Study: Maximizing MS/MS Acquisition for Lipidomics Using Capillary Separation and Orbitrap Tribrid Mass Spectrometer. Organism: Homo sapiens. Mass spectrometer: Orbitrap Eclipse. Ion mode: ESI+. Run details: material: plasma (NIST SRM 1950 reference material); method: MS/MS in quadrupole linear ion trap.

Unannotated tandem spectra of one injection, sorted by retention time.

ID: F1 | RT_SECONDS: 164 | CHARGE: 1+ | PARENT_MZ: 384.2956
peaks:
57.0291 <2285>
58.9670 <10000>
87.9300 <1394>
95.0530 <1793>
117.0990 <1914>
122.9260 <1282>
188.9370 <1421>
202.0561 <1595>
242.9191 <2315>
253.1720 <1231>

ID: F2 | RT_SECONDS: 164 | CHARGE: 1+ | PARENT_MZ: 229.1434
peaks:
81.0161 <5303>
100.0560 <5640>
101.1031 <10000>
109.0670 <7100>
133.1290 <5400>
167.0831 <7954>
171.0410 <6685>
185.1630 <5796>
189.1650 <9761>
213.2360 <5195>

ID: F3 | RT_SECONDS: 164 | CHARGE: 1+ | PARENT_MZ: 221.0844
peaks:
73.0070 <2117>
74.9870 <743>
91.0010 <2352>
93.0990 <995>
94.9940 <461>
105.0500 <364>
121.0631 <412>
149.0580 <10000>
177.1170 <863>
205.0050 <411>

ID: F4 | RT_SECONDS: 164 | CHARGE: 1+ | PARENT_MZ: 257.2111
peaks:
56.9611 <5405>
71.0051 <2340>
107.0870 <2133>
108.1310 <10000>
109.0861 <2209>
121.9761 <4231>
135.9710 <6016>
142.0980 <2944>
183.1710 <2744>
239.1620 <1899>

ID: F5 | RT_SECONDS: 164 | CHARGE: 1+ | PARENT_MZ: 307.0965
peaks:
56.9460 <865>
58.9821 <10000>
98.9390 <271>
101.0400 <300>
123.0490 <1837>
136.9981 <269>
165.0940 <281>
175.1510 <268>
273.2450 <354>
291.1360 <632>

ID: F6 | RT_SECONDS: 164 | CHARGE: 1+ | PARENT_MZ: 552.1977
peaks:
221.0910 <6821>
223.0820 <5469>
225.0110 <5552>
227.0730 <4502>
239.1420 <10000>
240.0010 <4226>
241.0790 <8203>
297.0880 <4038>
299.0590 <3171>
371.0901 <6089>

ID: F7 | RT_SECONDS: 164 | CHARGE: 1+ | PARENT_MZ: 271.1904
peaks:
54.9230 <5176>
56.9361 <4930>
80.9741 <2843>
83.0841 <3079>
88.1020 <5390>
101.0351 <2953>
123.0101 <3555>
130.0261 <3938>
142.0510 <10000>
228.9630 <5616>

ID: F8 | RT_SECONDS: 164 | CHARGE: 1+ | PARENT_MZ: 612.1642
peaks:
148.9741 <1174>
221.0161 <1174>
238.9821 <1720>
285.0400 <1102>
301.1140 <1088>
355.0070 <3616>
355.4050 <981>
356.1041 <2366>
357.0890 <10000>
577.1661 <1140>

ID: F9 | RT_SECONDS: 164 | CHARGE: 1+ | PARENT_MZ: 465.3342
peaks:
73.0100 <1281>
91.8920 <1235>
167.0241 <1315>
168.9700 <1811>
325.8400 <1307>
360.6950 <1517>
361.0290 <2763>
362.0830 <10000>
431.9701 <4944>
447.2820 <2819>

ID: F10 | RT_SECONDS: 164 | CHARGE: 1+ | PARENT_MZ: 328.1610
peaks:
56.9941 <742>
73.0580 <750>
91.0901 <740>
98.8770 <1707>
153.0901 <669>
221.1000 <7397>
225.0970 <3992>
233.8240 <751>
239.0150 <10000>
309.9091 <740>

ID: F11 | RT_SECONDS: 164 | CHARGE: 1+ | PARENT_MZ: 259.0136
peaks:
54.9641 <4149>
100.9990 <7980>
110.9350 <7423>
129.0021 <9658>
158.9230 <10000>
185.0941 <4020>
213.0660 <8822>
215.1020 <7262>
217.0211 <7257>
241.0830 <8377>

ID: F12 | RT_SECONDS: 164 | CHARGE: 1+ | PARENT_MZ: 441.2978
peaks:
99.0100 <10000>
153.0910 <258>
199.2541 <278>
202.9671 <242>
301.1470 <240>
315.1981 <412>
352.0770 <4077>

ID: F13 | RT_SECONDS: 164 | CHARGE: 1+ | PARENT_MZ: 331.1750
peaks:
91.0200 <1004>
91.8770 <596>
99.0500 <10000>
108.0300 <4695>
149.8131 <581>
174.8940 <586>
177.0100 <641>
228.9130 <2102>
270.9670 <840>
313.0571 <708>

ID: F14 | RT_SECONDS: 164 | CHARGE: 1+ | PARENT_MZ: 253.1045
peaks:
57.0150 <4678>
68.9731 <2477>
81.0280 <2603>
95.0160 <2808>
97.0780 <3201>
98.9881 <8545>
123.1040 <3928>
141.0580 <6299>
197.1960 <8428>
253.1080 <10000>

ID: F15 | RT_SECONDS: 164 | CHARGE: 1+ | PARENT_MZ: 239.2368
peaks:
56.9400 <1218>
73.0811 <4615>
89.0950 <1735>
90.9601 <5035>
105.0130 <2802>
123.0420 <1306>
133.1230 <1015>
148.9850 <999>
162.9970 <870>
221.1360 <10000>

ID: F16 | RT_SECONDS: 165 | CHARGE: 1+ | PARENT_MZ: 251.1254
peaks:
79.0500 <4021>
81.0010 <10000>
100.9900 <5017>
118.1440 <3993>
161.0480 <3917>
162.0661 <6648>
176.1880 <4898>
194.0770 <5578>
204.1460 <3732>
231.9830 <8726>

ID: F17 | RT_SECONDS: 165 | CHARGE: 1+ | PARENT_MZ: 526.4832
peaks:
91.0870 <1393>
100.0320 <10000>
162.9990 <1072>
287.1330 <1677>
309.9410 <1307>
335.9201 <1000>
351.2650 <1159>
409.0070 <1118>
476.3530 <2296>
508.1251 <1101>

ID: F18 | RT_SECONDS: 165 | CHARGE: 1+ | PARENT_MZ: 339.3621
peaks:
56.9650 <6792>
70.9781 <3516>
81.0030 <1719>
83.0260 <1976>
85.1091 <2009>
95.0721 <3186>
105.0040 <1362>
111.0090 <1573>
189.0680 <1332>
339.3670 <10000>

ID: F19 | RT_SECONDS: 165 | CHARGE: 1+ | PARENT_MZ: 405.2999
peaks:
56.9431 <5972>
71.0240 <4858>
148.9450 <10000>
222.8380 <4084>
226.0431 <7720>
226.9630 <7793>
228.0121 <7842>
240.1180 <4995>
242.2030 <4580>
301.9760 <4438>

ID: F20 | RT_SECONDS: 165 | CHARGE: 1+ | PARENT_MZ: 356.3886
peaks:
73.0670 <2556>
91.0721 <10000>
91.9470 <1598>
160.9600 <2157>
249.2340 <1682>
253.1111 <1299>
284.9880 <2551>
285.9750 <6396>
302.7670 <2029>
304.0060 <2883>

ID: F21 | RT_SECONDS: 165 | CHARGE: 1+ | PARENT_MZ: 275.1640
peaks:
56.9940 <10000>
95.0270 <5751>
105.0921 <4603>
107.1200 <4686>
137.1311 <3845>
149.0660 <3445>
176.9240 <4537>
199.0291 <3759>
233.0900 <5900>
256.9541 <5157>

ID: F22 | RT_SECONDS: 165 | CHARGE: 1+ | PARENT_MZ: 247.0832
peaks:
56.9760 <1955>
69.0491 <3604>
81.0110 <2697>
100.1160 <2213>
115.9981 <2005>
121.0131 <1643>
162.9601 <2439>
173.0451 <2240>
224.0170 <10000>
229.0990 <5054>

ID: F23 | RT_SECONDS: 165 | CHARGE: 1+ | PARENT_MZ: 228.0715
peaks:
54.9120 <10000>
55.9720 <4739>
57.0051 <1777>
60.0140 <1743>
73.0060 <1783>
83.0890 <4140>
84.0031 <2655>
88.0290 <1358>
108.9980 <1073>
200.2070 <1301>

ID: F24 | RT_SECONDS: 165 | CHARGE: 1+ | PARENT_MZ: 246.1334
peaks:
55.0001 <1368>
69.0591 <8340>
83.0130 <892>
97.0180 <2355>
111.1430 <1622>
115.0900 <10000>
159.9051 <1274>
161.9050 <5405>
218.0460 <2141>
229.1301 <890>

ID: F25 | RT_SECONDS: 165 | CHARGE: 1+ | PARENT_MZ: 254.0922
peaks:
54.9751 <2498>
86.9440 <2878>
98.9650 <4389>
110.1110 <3120>
140.1391 <2918>
145.0081 <2786>
160.9201 <3859>
197.9481 <2722>
201.2311 <4403>
236.0511 <10000>

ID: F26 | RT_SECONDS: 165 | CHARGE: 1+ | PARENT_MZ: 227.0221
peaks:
54.9330 <636>
69.0680 <1736>
83.0051 <484>
88.0760 <395>
100.0070 <10000>
105.0751 <314>
108.0011 <3254>
114.0650 <1306>
115.0711 <873>
151.0500 <627>

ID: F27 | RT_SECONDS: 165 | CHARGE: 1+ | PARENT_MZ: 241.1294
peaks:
57.0411 <2295>
68.9890 <2428>
83.0030 <1858>
86.0460 <1998>
157.0220 <3462>
158.9691 <2061>
197.0060 <10000>
213.0350 <4094>
223.0920 <2764>
241.1310 <8887>

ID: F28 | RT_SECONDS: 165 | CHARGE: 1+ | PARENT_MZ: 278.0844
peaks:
56.9751 <6567>
59.9360 <8133>
107.0370 <3164>
108.0730 <3296>
119.0101 <1960>
123.0710 <1475>
158.9450 <2350>
161.0960 <2177>
219.1441 <2210>
236.2200 <10000>

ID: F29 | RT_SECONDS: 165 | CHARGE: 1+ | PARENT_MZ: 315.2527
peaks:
54.9520 <4446>
57.0160 <3630>
81.0820 <3936>
91.0310 <5493>
92.0460 <3440>
121.1081 <3665>
139.0741 <10000>
149.0600 <5845>
203.0300 <7383>
226.0231 <4915>

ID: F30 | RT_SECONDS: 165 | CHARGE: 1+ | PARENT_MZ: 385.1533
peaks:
91.0601 <2144>
148.9800 <2340>
167.0980 <2629>
223.0300 <3301>
225.0490 <6118>
225.9880 <2140>
227.0060 <10000>
239.0290 <2435>
240.9690 <3987>
298.9750 <2201>

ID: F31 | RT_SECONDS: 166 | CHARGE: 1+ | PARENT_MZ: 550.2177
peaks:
222.1250 <6035>
222.9841 <10000>
224.0421 <4741>
224.9641 <6284>
239.0500 <7891>
240.2070 <8906>
241.1010 <7510>
300.0670 <6064>
356.0690 <4531>
372.1520 <7900>

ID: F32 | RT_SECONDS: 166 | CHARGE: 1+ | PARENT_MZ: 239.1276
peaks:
44.9221 <2266>
56.9691 <1705>
73.0021 <4308>
81.0220 <1437>
89.0220 <1981>
91.0081 <5509>
95.0281 <1149>
105.1010 <2111>
133.0280 <1453>
221.1091 <10000>

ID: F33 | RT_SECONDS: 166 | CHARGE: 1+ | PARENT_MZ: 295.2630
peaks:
56.9911 <362>
73.0441 <2319>
91.0411 <2184>
225.0130 <10000>
226.9710 <1494>
229.0100 <212>

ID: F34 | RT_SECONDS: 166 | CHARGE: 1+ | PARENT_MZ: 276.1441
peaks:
99.1011 <10000>
141.1420 <1616>
203.8750 <2307>
213.2310 <1749>
216.1031 <2777>
220.1351 <1806>
222.0121 <4179>
223.1401 <3749>
234.1430 <2738>
258.0540 <2970>

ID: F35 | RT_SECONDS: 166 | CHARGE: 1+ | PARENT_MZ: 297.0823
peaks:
56.9961 <1881>
73.0531 <1696>
91.0840 <3130>
98.9810 <3425>
226.0730 <5684>
226.8280 <2476>
227.1350 <6328>
228.0010 <10000>
230.0491 <2805>
283.9700 <3040>

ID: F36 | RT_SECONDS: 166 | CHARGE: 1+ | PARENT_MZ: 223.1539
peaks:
72.9970 <2207>
75.0380 <1024>
91.0380 <2087>
93.1220 <1124>
95.0450 <481>
121.0361 <504>
149.0070 <10000>
176.9860 <875>
205.1351 <539>
208.9330 <576>

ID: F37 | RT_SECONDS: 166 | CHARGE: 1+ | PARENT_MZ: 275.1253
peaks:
71.0660 <7303>
80.9720 <6493>
95.1190 <5944>
105.0891 <5944>
108.9780 <7811>
163.1510 <5776>
187.0841 <5733>
233.1401 <7035>
246.9520 <5753>
257.2070 <10000>

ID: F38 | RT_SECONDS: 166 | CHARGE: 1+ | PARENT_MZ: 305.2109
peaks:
69.0020 <2656>
83.1000 <2179>
109.0470 <1938>
111.0340 <3062>
112.1030 <6143>
121.0921 <2117>
149.0310 <2231>
163.9881 <10000>
259.1370 <2035>
269.2500 <1989>

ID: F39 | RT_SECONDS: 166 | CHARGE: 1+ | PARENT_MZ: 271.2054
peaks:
56.9530 <10000>
68.9600 <5013>
71.0180 <5679>
88.1231 <3837>
95.1070 <6954>
97.0860 <3964>
130.0280 <3642>
142.1350 <8594>
197.0890 <5239>
228.9420 <4758>

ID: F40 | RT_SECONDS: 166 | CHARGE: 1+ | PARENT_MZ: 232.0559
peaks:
81.0130 <4345>
95.0551 <3991>
99.0841 <7641>
99.9230 <4780>
109.0340 <4293>
111.0501 <4382>
120.9891 <4604>
127.0451 <4085>
204.0360 <10000>
214.1581 <4505>

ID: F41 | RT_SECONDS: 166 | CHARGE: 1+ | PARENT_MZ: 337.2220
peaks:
58.9590 <10000>
71.0301 <6546>
81.0190 <5552>
87.0141 <5758>
97.0300 <6480>
119.9211 <4610>
159.0030 <4569>
281.1600 <5574>
291.2860 <4959>
319.3370 <9624>

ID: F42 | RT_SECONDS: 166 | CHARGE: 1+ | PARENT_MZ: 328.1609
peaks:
80.9800 <257>
98.9881 <10000>
174.9771 <884>
176.9600 <710>
187.1790 <430>
221.1230 <492>
221.9380 <444>
239.1340 <1003>
240.0661 <1148>
311.1151 <206>

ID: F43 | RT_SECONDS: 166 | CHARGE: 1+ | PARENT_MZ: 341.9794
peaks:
54.9870 <1554>
56.9230 <1890>
72.9551 <10000>
73.9030 <1473>
91.0870 <9580>
91.9860 <4070>
98.9790 <2263>
288.9960 <1595>
324.1660 <1406>
325.9220 <4253>

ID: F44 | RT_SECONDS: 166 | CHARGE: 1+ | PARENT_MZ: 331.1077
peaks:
90.9880 <1073>
99.0411 <10000>
108.0640 <4731>
110.9430 <362>
117.1030 <416>
175.0780 <600>
203.1691 <744>
229.0381 <895>
238.0350 <389>
271.1511 <658>

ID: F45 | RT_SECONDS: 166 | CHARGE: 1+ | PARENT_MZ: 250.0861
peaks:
55.0380 <6228>
56.9380 <8327>
79.1040 <6987>
81.0140 <7910>
101.0470 <10000>
119.1591 <5548>
162.0811 <5218>
193.1840 <7013>
204.1601 <7519>
232.0580 <8583>

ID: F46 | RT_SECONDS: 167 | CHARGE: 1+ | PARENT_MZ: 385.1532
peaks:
71.0750 <1422>
91.0570 <2515>
101.0980 <2537>
111.0490 <7612>
129.1280 <10000>
146.9420 <4780>
226.0640 <4058>
227.0680 <4692>
228.0600 <2413>
355.0780 <1971>

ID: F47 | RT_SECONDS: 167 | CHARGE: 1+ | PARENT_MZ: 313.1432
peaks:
56.9730 <3999>
71.0310 <3464>
91.0201 <8857>
92.0330 <3972>
93.0670 <3342>
121.0980 <5010>
139.0290 <10000>
148.9931 <7109>
203.1790 <9287>
226.0610 <3723>

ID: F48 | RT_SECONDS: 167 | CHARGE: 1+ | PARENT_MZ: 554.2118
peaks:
223.0660 <10000>
225.1140 <5464>
227.1070 <3801>
240.7510 <3494>
241.1090 <3206>
285.1551 <3442>
301.0430 <3940>
355.0260 <9653>
371.0410 <4519>
534.0150 <2952>

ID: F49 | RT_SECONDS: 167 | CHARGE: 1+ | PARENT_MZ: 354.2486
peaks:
58.9661 <6406>
71.0020 <3311>
73.0800 <4111>
87.0770 <10000>
88.0831 <3179>
102.9770 <7524>
291.1841 <2549>
336.1920 <2346>
336.9700 <2450>
337.3420 <3169>

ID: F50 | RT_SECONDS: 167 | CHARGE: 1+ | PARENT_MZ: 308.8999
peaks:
58.9300 <10000>
81.0140 <375>
90.9850 <815>
117.1500 <468>
123.0440 <2678>
137.1661 <428>
165.0541 <379>
220.9970 <454>
245.0070 <367>
291.2991 <537>

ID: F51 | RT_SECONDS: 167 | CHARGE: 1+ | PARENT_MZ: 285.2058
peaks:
62.9670 <3861>
87.9320 <3717>
98.9441 <7874>
142.1320 <7066>
143.1371 <5580>
144.1001 <6346>
159.9250 <5790>
215.9640 <4509>
267.1850 <6121>
268.9311 <10000>

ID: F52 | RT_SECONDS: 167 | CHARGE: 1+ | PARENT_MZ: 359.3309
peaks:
73.0400 <422>
91.0080 <326>
99.0731 <10000>
100.0790 <3872>
177.0460 <396>
226.0750 <585>
237.9970 <751>
269.1010 <370>
270.1660 <1376>
341.0870 <622>

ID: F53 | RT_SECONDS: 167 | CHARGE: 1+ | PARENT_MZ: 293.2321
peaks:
56.9780 <657>
58.9960 <1335>
71.0200 <856>
101.0130 <10000>
109.0750 <704>
123.0670 <1212>
135.0270 <641>
148.9450 <1428>
236.9511 <685>
275.2580 <783>

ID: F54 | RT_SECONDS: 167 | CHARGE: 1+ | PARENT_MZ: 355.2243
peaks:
73.0290 <6025>
91.0141 <6118>
268.9160 <1885>
284.9930 <10000>

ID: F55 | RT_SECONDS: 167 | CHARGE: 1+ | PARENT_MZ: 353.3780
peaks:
56.9621 <6182>
58.9470 <2878>
71.0190 <3991>
98.9850 <10000>
100.0340 <5009>
109.0500 <3152>
110.9140 <3372>
235.1850 <2962>
277.2201 <3302>
307.2731 <3481>

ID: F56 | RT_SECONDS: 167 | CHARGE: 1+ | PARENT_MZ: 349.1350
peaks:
56.9441 <1938>
81.0580 <766>
98.9080 <657>
109.0250 <623>
120.8731 <1192>
147.0560 <10000>
148.9460 <2150>
183.0200 <1019>
229.0921 <1952>
331.3841 <701>

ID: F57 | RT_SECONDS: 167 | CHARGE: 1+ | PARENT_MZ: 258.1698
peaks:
98.9330 <5801>
100.9620 <8213>
110.9390 <8730>
128.9530 <8271>
145.1510 <3723>
159.1130 <5410>
196.9790 <3906>
203.0610 <3936>
214.9450 <10000>
217.0990 <3828>

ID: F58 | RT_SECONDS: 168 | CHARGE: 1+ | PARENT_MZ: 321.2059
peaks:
75.0960 <1400>
95.0870 <1057>
98.9880 <10000>
107.0150 <1163>
109.1260 <1787>
121.1141 <1914>
123.0361 <1060>
149.0031 <1742>
158.9870 <1010>
164.9831 <991>

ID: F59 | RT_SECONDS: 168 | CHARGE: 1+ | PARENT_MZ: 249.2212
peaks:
57.0510 <4242>
59.0330 <4220>
108.9470 <2057>
118.0750 <6447>
133.0101 <2487>
137.1630 <3020>
149.0720 <1723>
161.1100 <10000>
175.0700 <1724>
193.0811 <7714>

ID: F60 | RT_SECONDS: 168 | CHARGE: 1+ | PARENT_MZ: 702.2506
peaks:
148.8611 <5737>
225.0530 <4524>
227.0381 <10000>
229.1190 <4836>
239.0330 <4822>
240.9851 <6060>
296.2341 <3857>
300.8550 <4033>
627.9390 <4111>
643.3840 <3760>

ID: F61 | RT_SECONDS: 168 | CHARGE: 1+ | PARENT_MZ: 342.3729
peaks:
55.0100 <2467>
56.9820 <7354>
71.0861 <3442>
73.0610 <2700>
73.8851 <2480>
85.0250 <1952>
98.9791 <10000>
99.9450 <5557>
289.1320 <2223>
324.2470 <2649>

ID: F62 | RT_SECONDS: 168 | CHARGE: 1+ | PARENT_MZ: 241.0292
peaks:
54.8920 <2866>
56.9110 <6528>
69.0740 <4094>
85.9680 <2917>
156.9301 <4783>
185.0750 <2698>
196.9330 <9927>
213.0090 <6709>
222.9941 <4885>
241.0270 <10000>

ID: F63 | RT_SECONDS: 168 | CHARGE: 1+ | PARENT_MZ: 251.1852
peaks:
56.9291 <5117>
58.9541 <10000>
59.9580 <3342>
99.0660 <2629>
101.0811 <4336>
149.0220 <2269>
149.9540 <1860>
196.1320 <3911>
224.0431 <2654>
235.0280 <6030>

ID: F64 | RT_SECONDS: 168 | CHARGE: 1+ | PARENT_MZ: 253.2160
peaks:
56.9521 <7374>
58.9470 <3074>
81.0280 <2831>
97.0351 <2882>
98.9570 <9369>
109.1061 <3308>
111.0670 <3149>
123.1430 <3708>
197.0440 <10000>
228.8870 <2815>

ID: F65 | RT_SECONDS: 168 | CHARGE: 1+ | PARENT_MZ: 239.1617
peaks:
56.9590 <1644>
73.0660 <2554>
73.9740 <1250>
90.9980 <1960>
95.1100 <1823>
102.9560 <1461>
153.9881 <1282>
158.0511 <1406>
211.9441 <1353>
221.9971 <10000>

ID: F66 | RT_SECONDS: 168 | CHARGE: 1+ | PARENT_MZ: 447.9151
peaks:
72.9320 <2800>
98.9230 <9438>
148.9130 <4133>
150.1300 <2673>
208.9890 <10000>
210.9191 <3440>
360.0010 <2568>
361.9210 <8945>
362.2650 <2729>
430.1240 <2834>

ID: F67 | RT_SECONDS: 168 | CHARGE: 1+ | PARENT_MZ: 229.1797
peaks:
54.9870 <1292>
83.1050 <772>
88.0170 <866>
95.0690 <926>
100.1031 <9213>
105.0431 <908>
108.0120 <10000>
114.1230 <1649>
115.0100 <1340>
150.9910 <843>

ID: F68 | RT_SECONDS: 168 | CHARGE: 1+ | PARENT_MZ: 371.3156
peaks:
72.9150 <9570>
90.9980 <9453>
111.0830 <4087>
129.0020 <5435>
149.0170 <3206>
285.0630 <4495>
286.7530 <4509>
287.0851 <8745>
355.0880 <4128>
357.0380 <10000>

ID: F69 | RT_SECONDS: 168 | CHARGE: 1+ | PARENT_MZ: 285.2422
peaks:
71.0490 <5211>
95.0301 <3505>
99.0141 <6673>
123.1040 <2860>
124.9690 <2907>
141.9961 <3007>
143.0340 <3538>
159.9630 <7134>
160.9500 <6329>
269.0070 <10000>

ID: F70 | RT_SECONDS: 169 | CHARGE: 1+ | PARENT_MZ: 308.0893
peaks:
56.9410 <2141>
58.9790 <2556>
72.9970 <2460>
91.0101 <2377>
101.0130 <10000>
120.9930 <3329>
121.8750 <3394>
212.7500 <1673>
252.1211 <1663>
291.1370 <2279>

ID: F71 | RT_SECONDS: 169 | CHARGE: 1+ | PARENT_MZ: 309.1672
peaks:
56.9260 <1207>
58.9561 <10000>
81.0820 <381>
94.9260 <272>
109.1300 <278>
116.9790 <970>
123.0210 <1973>
221.1870 <350>
249.1011 <308>
291.1420 <382>

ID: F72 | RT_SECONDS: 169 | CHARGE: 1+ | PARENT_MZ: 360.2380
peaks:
99.0470 <7217>
100.0800 <2666>
101.0861 <2556>
105.0331 <2842>
142.0020 <4980>
163.0701 <10000>
256.9280 <1110>
288.7830 <1261>
342.0610 <2023>
343.2031 <1703>

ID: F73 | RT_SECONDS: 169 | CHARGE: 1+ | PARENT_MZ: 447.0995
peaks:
56.9740 <1157>
71.1000 <1672>
72.9911 <2087>
91.0500 <1455>
99.0220 <1093>
149.0370 <10000>
167.0280 <1836>
224.9910 <836>
358.8980 <2094>
360.9920 <6592>

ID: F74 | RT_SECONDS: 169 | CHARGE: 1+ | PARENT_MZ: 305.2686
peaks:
69.0571 <6081>
89.0930 <3816>
109.0790 <5508>
111.1010 <5801>
112.1300 <8932>
122.9700 <3359>
164.0381 <10000>
245.1301 <4561>
259.1071 <4724>
287.1771 <4298>

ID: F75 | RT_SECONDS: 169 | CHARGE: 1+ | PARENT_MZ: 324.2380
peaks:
58.8990 <9176>
70.9890 <2496>
72.0650 <2534>
86.9991 <3822>
101.0220 <10000>
112.9971 <3282>
115.0050 <6313>
131.0640 <3069>
282.1920 <3443>
306.1840 <2587>

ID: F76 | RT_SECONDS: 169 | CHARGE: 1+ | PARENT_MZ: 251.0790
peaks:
57.0710 <1013>
58.9021 <10000>
68.9790 <426>
95.0320 <1032>
98.9441 <2109>
120.0800 <767>
148.9740 <2368>
152.9710 <597>
191.0430 <429>
233.1460 <1681>

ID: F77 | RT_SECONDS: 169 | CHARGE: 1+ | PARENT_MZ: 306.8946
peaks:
91.0210 <1462>
98.8800 <466>
121.0230 <10000>
149.0470 <512>
156.0190 <544>
213.0620 <4646>
216.9501 <507>
224.9190 <479>
239.1041 <461>
288.9610 <1764>

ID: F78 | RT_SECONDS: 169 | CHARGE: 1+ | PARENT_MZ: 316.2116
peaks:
54.8950 <8791>
91.0840 <6441>
102.0350 <5840>
123.0790 <8038>
140.0130 <6955>
149.1660 <7603>
204.1410 <8653>
215.9581 <6387>
227.0931 <10000>
260.0980 <9913>

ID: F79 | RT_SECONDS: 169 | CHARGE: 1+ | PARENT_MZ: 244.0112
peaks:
55.0070 <8462>
73.0201 <2006>
83.0451 <10000>
84.8801 <978>
111.9650 <1109>
129.8781 <671>
141.0150 <681>
159.9400 <3464>
215.9510 <1289>
226.2010 <992>

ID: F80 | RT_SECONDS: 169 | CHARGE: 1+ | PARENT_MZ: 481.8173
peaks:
363.8531 <2399>
407.3330 <2397>
407.7420 <5412>
408.1000 <2439>
413.2820 <2126>
425.7261 <10000>
426.2190 <4168>
437.9520 <2195>
444.0871 <2791>
464.0690 <2716>

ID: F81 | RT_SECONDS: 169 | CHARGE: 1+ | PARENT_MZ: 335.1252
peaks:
123.0881 <4094>
148.8610 <3977>
150.1540 <10000>
150.9890 <5527>
162.0310 <4402>
175.9250 <6318>
178.1500 <4238>
237.9880 <5796>
301.1560 <7148>
315.8020 <7876>

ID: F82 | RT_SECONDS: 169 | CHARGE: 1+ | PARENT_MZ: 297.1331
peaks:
56.9331 <1083>
73.0080 <2759>
90.9920 <2756>
93.0540 <986>
225.0650 <2576>
226.1460 <1597>
226.9991 <10000>
228.9860 <1332>
280.9610 <902>
282.9390 <1228>

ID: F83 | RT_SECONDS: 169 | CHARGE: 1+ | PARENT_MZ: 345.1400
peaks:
72.9781 <1131>
90.9920 <1646>
110.9621 <1197>
163.1050 <1362>
203.8690 <2561>
215.1450 <2181>
218.8301 <1127>
222.0281 <10000>
327.0090 <1442>
328.0701 <1162>

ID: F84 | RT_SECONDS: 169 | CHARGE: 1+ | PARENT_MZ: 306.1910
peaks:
55.0630 <1696>
57.0811 <1065>
69.0150 <1066>
71.0201 <637>
72.9660 <1351>
99.1141 <10000>
107.1290 <701>
112.9270 <814>
225.0850 <637>
263.8680 <732>

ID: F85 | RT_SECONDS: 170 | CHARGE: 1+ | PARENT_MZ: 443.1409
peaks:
56.9201 <646>
71.0910 <1087>
139.0070 <1621>
149.0050 <330>
185.0441 <2891>
203.0181 <10000>
221.0640 <340>
222.0301 <336>
239.0540 <439>
240.1140 <433>

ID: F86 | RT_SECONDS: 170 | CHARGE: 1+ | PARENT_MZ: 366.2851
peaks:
56.9421 <10000>
58.9270 <6265>
84.9710 <3110>
101.0830 <8945>
145.1501 <1622>
188.9551 <1440>
205.0560 <1470>
251.9550 <1675>
288.3501 <1416>
348.2561 <3684>

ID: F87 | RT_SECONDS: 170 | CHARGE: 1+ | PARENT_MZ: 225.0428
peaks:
54.9361 <10000>
56.9160 <273>
68.9500 <316>
73.0220 <1827>
83.0760 <5117>
95.0831 <323>
107.1271 <265>
121.0360 <266>
123.1200 <430>
209.0990 <626>

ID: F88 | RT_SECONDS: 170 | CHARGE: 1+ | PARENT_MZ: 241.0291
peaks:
56.9400 <3323>
113.9320 <2368>
126.0580 <3950>
156.9080 <1617>
157.8950 <10000>
159.9590 <1896>
176.1051 <2993>
186.0241 <1815>
214.1670 <3489>
215.8910 <4824>

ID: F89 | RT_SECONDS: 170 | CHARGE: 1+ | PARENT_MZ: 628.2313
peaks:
148.8561 <5176>
167.0880 <5044>
222.8831 <10000>
225.0510 <6299>
226.9801 <5488>
240.1050 <5557>
240.9560 <8809>
300.8260 <6299>
302.8661 <5908>
371.0351 <6421>

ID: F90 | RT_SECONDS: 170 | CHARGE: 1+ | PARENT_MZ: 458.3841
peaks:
109.0920 <2478>
127.1380 <10000>
155.0190 <2185>
180.9561 <3220>
203.1361 <2086>
217.0260 <1803>
219.0010 <2429>
235.0140 <2019>
253.1020 <2440>
387.1170 <1943>

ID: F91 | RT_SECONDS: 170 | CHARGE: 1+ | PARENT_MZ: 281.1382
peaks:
56.9321 <1931>
69.0000 <1930>
71.0370 <1360>
72.9281 <5184>
91.0050 <4622>
109.0700 <1740>
151.0280 <1588>
263.1880 <1392>
264.9540 <5527>
267.0120 <10000>

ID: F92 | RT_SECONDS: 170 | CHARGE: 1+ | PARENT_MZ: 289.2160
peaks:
83.0990 <1941>
89.0820 <1780>
99.0871 <10000>
121.0040 <2158>
125.0870 <1808>
133.1460 <2881>
135.0591 <1627>
163.1970 <1942>
203.1890 <1621>
271.0220 <1815>

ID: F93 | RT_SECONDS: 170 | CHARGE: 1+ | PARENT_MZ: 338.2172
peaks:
68.9061 <2449>
87.0021 <2073>
101.0531 <10000>
104.9841 <1422>
123.1030 <1517>
171.0671 <2392>
191.9160 <1497>
256.0261 <2140>
259.0191 <1589>
296.0260 <2114>

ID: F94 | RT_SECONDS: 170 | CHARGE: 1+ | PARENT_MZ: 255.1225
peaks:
56.9390 <10000>
69.0090 <6534>
83.0140 <4110>
97.0490 <4661>
99.0620 <3990>
109.1110 <4080>
123.0970 <3669>
137.1750 <3606>
142.0790 <3961>
237.0330 <4908>

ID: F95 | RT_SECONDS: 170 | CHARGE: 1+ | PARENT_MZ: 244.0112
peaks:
54.9730 <1600>
68.9890 <4583>
109.0011 <938>
111.1490 <1740>
115.0220 <10000>
129.0800 <1056>
141.0460 <1011>
161.8970 <3191>
172.0461 <1046>
218.0481 <2310>

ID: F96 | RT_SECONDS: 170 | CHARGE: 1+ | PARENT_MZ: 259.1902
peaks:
110.9880 <7250>
123.0850 <5843>
129.0160 <8918>
147.1200 <6943>
157.0341 <5920>
174.9431 <8025>
197.0591 <5424>
213.1890 <4680>
215.1240 <9288>
241.1930 <10000>

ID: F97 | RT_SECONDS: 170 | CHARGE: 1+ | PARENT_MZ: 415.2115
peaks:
73.0370 <1194>
84.9460 <734>
91.0710 <1395>
92.0241 <790>
119.0790 <10000>
120.1050 <7764>
122.9350 <561>
128.9880 <996>
345.0811 <1592>
345.8200 <3401>

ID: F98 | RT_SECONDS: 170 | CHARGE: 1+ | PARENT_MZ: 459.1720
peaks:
149.0220 <5776>
166.9250 <7642>
222.0330 <5977>
225.0070 <10000>
226.0160 <8262>
239.0960 <8013>
239.9970 <6606>
296.1840 <6025>
299.0120 <4146>
299.9301 <6260>

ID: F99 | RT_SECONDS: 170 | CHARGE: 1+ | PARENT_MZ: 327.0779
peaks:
73.0320 <837>
98.9120 <2072>
138.9221 <381>
153.0940 <401>
221.0921 <7100>
224.9890 <4087>
227.0000 <463>
234.1710 <453>
238.2040 <841>
239.0830 <10000>

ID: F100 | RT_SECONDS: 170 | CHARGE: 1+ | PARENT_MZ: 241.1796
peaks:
57.0100 <8757>
68.9780 <4350>
83.1140 <6475>
91.0620 <4018>
108.9320 <4312>
156.9550 <6189>
159.0330 <5162>
197.0681 <10000>
213.0240 <4884>
223.0680 <9379>

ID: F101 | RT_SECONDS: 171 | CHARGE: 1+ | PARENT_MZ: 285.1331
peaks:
56.9481 <5593>
81.0560 <3111>
99.0540 <6686>
123.0791 <3031>
142.1021 <3299>
159.9420 <4215>
161.0060 <4186>
215.9480 <3593>
267.1561 <3478>
268.9070 <10000>

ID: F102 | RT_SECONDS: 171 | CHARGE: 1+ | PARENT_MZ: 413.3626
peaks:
56.9730 <1712>
71.0880 <3733>
85.0020 <4249>
110.9760 <3791>
123.0680 <1658>
129.1020 <4603>
170.9741 <1497>
301.1200 <10000>
395.2361 <3187>
395.8621 <1682>

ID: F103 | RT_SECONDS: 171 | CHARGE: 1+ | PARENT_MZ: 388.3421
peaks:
70.9970 <1771>
91.1120 <1479>
101.0510 <2418>
111.0691 <5674>
129.0381 <10000>
146.9980 <5635>
225.9471 <2300>
226.9321 <2664>
227.9780 <1392>
241.0580 <1298>

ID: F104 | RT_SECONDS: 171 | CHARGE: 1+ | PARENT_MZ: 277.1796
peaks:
56.9500 <3979>
57.9750 <1669>
59.9300 <10000>
124.0561 <1599>
163.1380 <1178>
180.0131 <1220>
221.9631 <2305>
234.1780 <1547>
236.1800 <7969>
259.9091 <1267>

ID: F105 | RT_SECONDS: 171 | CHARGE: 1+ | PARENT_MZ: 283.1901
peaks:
54.9540 <1110>
88.0871 <3772>
142.0710 <10000>

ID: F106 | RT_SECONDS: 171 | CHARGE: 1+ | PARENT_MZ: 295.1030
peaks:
56.9221 <4346>
73.1040 <5654>
86.9701 <3777>
91.1240 <3840>
99.0900 <6279>
226.0530 <8467>
226.9990 <7153>
227.8501 <10000>
228.1831 <9580>
283.9241 <4744>

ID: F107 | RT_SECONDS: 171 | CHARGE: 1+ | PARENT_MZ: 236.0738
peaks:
56.9981 <2656>
58.9340 <2852>
87.0371 <3066>
94.9820 <2593>
109.0230 <1661>
122.1180 <10000>
163.9410 <5610>
181.9960 <9072>
192.0740 <2070>
221.0481 <3315>

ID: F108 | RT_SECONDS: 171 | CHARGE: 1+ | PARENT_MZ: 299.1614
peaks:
56.8980 <4201>
81.0290 <1562>
82.9480 <2014>
90.9790 <1848>
95.0921 <1568>
111.0480 <1870>
229.1340 <2170>
281.0511 <10000>
283.0680 <6460>
284.9180 <1935>

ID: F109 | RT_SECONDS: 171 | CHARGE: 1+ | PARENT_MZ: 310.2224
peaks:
56.9650 <2467>
58.9360 <6582>
60.0070 <2375>
68.9631 <752>
96.9320 <1163>
101.0621 <10000>
123.9990 <723>
205.1970 <673>
208.9611 <1165>
265.2530 <902>

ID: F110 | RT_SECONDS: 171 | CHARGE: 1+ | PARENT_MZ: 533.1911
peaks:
148.8941 <3320>
167.0330 <4023>
221.1511 <4827>
222.1021 <5249>
225.0351 <5601>
226.0820 <5991>
239.0681 <10000>
239.9540 <4531>
299.0301 <5889>
299.9810 <4104>

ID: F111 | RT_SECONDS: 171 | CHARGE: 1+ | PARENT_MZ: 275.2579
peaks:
56.9590 <8688>
95.0291 <5667>
104.9630 <7932>
106.9530 <10000>
123.0310 <6855>
135.1580 <7321>
145.0070 <8197>
217.1230 <5923>
229.0821 <8286>
257.1400 <7991>

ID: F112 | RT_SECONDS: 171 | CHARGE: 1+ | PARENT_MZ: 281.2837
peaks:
56.8920 <4090>
69.0060 <2137>
70.8950 <2007>
73.0171 <5801>
81.0770 <1911>
91.0710 <4527>
109.0930 <2470>
133.1220 <2036>
264.9930 <5887>
266.9790 <10000>

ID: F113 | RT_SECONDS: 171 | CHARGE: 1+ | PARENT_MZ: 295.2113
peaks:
56.9270 <356>
73.0360 <1947>
91.1140 <2448>
225.0551 <10000>
226.9480 <1730>

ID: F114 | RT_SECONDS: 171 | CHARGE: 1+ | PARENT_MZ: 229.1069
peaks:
55.0251 <1208>
66.9570 <433>
69.0360 <2007>
83.0630 <581>
95.0961 <551>
100.1080 <10000>
108.0380 <6401>
114.0100 <1186>
115.0730 <862>
151.0200 <777>

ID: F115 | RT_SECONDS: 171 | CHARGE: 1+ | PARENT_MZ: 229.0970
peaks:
54.9820 <1595>
69.0820 <2070>
83.1190 <728>
88.1130 <676>
95.0331 <630>
100.0691 <10000>
104.9730 <631>
107.9461 <7188>
114.0831 <1233>
151.0221 <814>

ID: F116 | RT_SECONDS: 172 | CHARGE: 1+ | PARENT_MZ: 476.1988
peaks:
222.9560 <5522>
225.1160 <5015>
239.0390 <5049>
241.1030 <4802>
297.1790 <8076>
300.0591 <5342>
301.0120 <6855>
302.0760 <8193>
371.0910 <4858>
372.0750 <10000>

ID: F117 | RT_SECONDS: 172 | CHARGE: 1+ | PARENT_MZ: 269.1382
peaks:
55.0020 <2177>
56.9590 <2408>
71.0361 <911>
81.0420 <626>
88.0100 <748>
99.0200 <10000>
100.0070 <4009>
133.0021 <780>
158.1611 <2427>
252.1710 <1549>

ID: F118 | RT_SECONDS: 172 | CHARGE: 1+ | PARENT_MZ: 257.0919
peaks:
56.9471 <6662>
70.9660 <1714>
88.9991 <1893>
95.0011 <1888>
107.9810 <10000>
122.0851 <2080>
136.0400 <4039>
142.1680 <2846>
183.1220 <2972>
239.2061 <2011>
